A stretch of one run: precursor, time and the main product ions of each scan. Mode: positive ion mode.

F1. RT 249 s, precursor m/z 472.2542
strong (>30%): 472.2538
medium (5-30%): 144.0769

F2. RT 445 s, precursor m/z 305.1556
strong (>30%): 212.2365
medium (5-30%): 91.0543 213.2402

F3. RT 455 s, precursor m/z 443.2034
strong (>30%): 443.2041
medium (5-30%): 142.9383 419.1787 363.2507 401.1676
weak (<5%): 195.0545 365.1432 437.1847 383.1645

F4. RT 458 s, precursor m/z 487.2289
strong (>30%): 487.2296 419.1779 383.1570 401.1658
medium (5-30%): 365.1429 437.1901 420.1797 366.1476 384.1623 142.9356 367.2827 402.1603 421.1704 407.2708 442.1872
weak (<5%): 438.1884

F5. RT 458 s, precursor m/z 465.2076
strong (>30%): 385.2909
medium (5-30%): 386.2956 419.1720 383.1541 401.1642 365.1441 437.1856 387.2943 420.1797 366.1466
weak (<5%): 421.1747 442.1725 424.1478 438.1894

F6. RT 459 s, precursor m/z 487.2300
strong (>30%): 487.2288 419.1743 365.1459 437.1839 401.1656 383.1537
medium (5-30%): 420.1779 402.1652 142.9386 384.1586 367.2822 366.1440 421.1756 442.1887 385.1635 313.2739 407.2694 406.1673

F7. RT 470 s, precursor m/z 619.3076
strong (>30%): 619.3069
medium (5-30%): 499.3562
weak (<5%): 617.4154

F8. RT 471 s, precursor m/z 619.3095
strong (>30%): 619.3082
medium (5-30%): 499.3588
weak (<5%): 500.3572 539.3538 265.1016 501.3672 149.0305

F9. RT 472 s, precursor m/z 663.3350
strong (>30%): 663.3342
medium (5-30%): 543.3845
weak (<5%): 544.3855

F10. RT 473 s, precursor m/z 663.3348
strong (>30%): 663.3370
medium (5-30%): 543.3902
weak (<5%): 661.3898 544.3809

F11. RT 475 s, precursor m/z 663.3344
strong (>30%): 663.3350
medium (5-30%): 661.3881 543.3904

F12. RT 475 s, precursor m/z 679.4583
strong (>30%): 679.4587

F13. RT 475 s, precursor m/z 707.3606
strong (>30%): 707.3604
weak (<5%): 371.1627

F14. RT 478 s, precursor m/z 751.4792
strong (>30%): 751.4781
weak (<5%): 749.4523

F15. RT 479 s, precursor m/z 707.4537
strong (>30%): 707.4520
medium (5-30%): 707.3568

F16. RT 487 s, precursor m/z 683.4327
strong (>30%): 683.4336

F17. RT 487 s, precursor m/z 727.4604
strong (>30%): 727.4592

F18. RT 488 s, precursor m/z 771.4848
strong (>30%): 771.4844

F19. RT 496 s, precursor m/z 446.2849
strong (>30%): 446.2837
medium (5-30%): 444.3291 443.3351 443.7775 443.2786

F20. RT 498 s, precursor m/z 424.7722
strong (>30%): 309.2767 424.7690 385.1774 383.1853
medium (5-30%): 339.2162 386.1766 353.1970

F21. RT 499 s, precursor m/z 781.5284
strong (>30%): 781.5269
weak (<5%): 133.0832

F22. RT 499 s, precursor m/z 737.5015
strong (>30%): 737.5007

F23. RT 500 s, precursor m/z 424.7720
strong (>30%): 324.3248
medium (5-30%): 325.3285
weak (<5%): 309.2764

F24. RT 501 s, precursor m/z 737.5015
strong (>30%): 737.5023
weak (<5%): 737.3957

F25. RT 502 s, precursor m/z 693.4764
strong (>30%): 693.4763
weak (<5%): 693.3762

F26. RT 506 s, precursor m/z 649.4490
strong (>30%): 649.4487
weak (<5%): 385.1717

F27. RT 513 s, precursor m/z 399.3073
strong (>30%): 399.3055
weak (<5%): 309.2739

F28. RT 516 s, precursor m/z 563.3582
strong (>30%): 563.3555 561.3990
medium (5-30%): 333.1831 427.2090 166.0885
weak (<5%): 144.0776 177.1108

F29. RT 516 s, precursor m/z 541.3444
strong (>30%): 541.3435
weak (<5%): 539.3461 525.2706 538.8388 333.1835 538.3385 400.2723

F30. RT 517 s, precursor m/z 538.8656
strong (>30%): 133.0865 333.1853 177.1117 166.0902 144.0752 377.2175 536.4616

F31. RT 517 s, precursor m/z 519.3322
strong (>30%): 519.3312
medium (5-30%): 517.3694 516.8208
weak (<5%): 133.0867 377.2155 177.1104 516.3231 413.2841 375.2062 289.1601 333.1865 517.8241

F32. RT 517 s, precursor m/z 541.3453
strong (>30%): 541.3420
medium (5-30%): 340.3193
weak (<5%): 133.0834 144.0767 188.1042 283.2660 539.3389 333.1849 538.8430

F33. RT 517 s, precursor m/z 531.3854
strong (>30%): 531.3851
weak (<5%): 529.3612

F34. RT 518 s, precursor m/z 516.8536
strong (>30%): 144.0751 333.1827 133.0862 377.2097 221.1348 177.1107 289.1612 166.0891 419.2189 514.3653

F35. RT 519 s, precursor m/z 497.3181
strong (>30%): 497.3181
medium (5-30%): 177.1133 494.8138
weak (<5%): 133.0868 494.3175 144.0774 333.1899 378.2284

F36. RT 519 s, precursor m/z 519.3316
strong (>30%): 519.3315
medium (5-30%): 517.3724 144.0740 516.3182
weak (<5%): 133.0859

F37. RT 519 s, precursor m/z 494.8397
strong (>30%): 333.1881 177.1111 481.2658 133.0864 375.1935 289.1611 377.2132 144.0770 221.1403 421.2406 166.0891

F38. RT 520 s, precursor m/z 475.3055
strong (>30%): 475.3040
medium (5-30%): 473.3436 472.2903
weak (<5%): 133.0860 472.8000 377.2153 144.0755 473.2455 177.1128 333.1862 289.1628

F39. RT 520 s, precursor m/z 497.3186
strong (>30%): 497.3185
weak (<5%): 166.0896 495.3449 494.3224 177.1105 494.8110 333.1843

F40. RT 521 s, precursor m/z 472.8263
strong (>30%): 471.2347
medium (5-30%): 142.9391 144.0761 177.1108 133.0851 289.1631 166.0913 333.1824 311.2948 463.2494
weak (<5%): 188.0987 217.1049 144.9331

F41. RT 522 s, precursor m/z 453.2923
strong (>30%): 453.2908
medium (5-30%): 370.2964 144.0768
weak (<5%): 333.1878 450.2841 289.1623 369.2947 177.1105 450.7797 233.0672 371.3004

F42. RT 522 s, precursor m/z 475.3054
strong (>30%): 475.3030
medium (5-30%): 473.3404 473.2386 472.2347 472.2987 311.2920
weak (<5%): 289.1612 472.8003 463.2596 177.1082

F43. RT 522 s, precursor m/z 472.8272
strong (>30%): 471.2332
medium (5-30%): 142.9378 133.0858 391.2815 333.1921 311.2868

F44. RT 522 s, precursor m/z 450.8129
strong (>30%): 369.2957
medium (5-30%): 370.2984 133.0847 177.1110 437.2360 144.0771
weak (<5%): 428.2629

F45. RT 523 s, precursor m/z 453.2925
strong (>30%): 453.2920
medium (5-30%): 377.2127
weak (<5%): 289.1626 450.7892 371.3019 331.1779 333.1837

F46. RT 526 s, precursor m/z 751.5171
strong (>30%): 751.5160

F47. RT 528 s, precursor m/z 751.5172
strong (>30%): 751.5159

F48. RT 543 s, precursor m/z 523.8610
strong (>30%): 144.0749 133.0847 177.1110 413.2709 221.1364

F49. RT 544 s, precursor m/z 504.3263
strong (>30%): 504.3246
medium (5-30%): 333.1882 133.0876
weak (<5%): 377.2080 502.3379 177.1115 166.0871 501.3293 421.2393 144.0777 501.8191

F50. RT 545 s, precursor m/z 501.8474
strong (>30%): 144.0769 166.0888 333.1933 177.1118 377.2100 457.3220 419.2255 133.0869

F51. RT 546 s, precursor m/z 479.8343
strong (>30%): 177.1110 133.0841 333.1840 457.3040 221.1358

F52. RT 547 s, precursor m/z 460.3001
strong (>30%): 460.2996
medium (5-30%): 133.0864 188.0985 333.1945 324.3207 177.1104

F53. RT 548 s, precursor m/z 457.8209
strong (>30%): 133.0864 177.1089 166.0900 333.1913

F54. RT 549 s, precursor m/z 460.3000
strong (>30%): 460.2990
medium (5-30%): 457.7919 166.0867

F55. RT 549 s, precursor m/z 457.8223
strong (>30%): 177.1086 289.1687

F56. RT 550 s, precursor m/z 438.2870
strong (>30%): 438.2854

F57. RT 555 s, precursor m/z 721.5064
strong (>30%): 721.5056
weak (<5%): 721.4201

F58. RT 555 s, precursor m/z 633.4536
strong (>30%): 633.4521

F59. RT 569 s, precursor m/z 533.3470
strong (>30%): 533.3433
medium (5-30%): 133.0863 166.0882

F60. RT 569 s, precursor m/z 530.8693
strong (>30%): 133.0853 144.0785 177.1089 221.1323 377.2070

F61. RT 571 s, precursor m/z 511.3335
strong (>30%): 511.3331
medium (5-30%): 144.0774 133.0836 177.1109 397.2675 455.3101
weak (<5%): 421.2340

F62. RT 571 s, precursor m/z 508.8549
strong (>30%): 133.0853 177.1103

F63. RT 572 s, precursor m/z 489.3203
strong (>30%): 489.3201
medium (5-30%): 333.1834 487.3598 486.3192 144.0739 481.2534

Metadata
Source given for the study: Homo sapiens
Instrument: maXis
This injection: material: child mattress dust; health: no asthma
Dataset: Mattress Dust
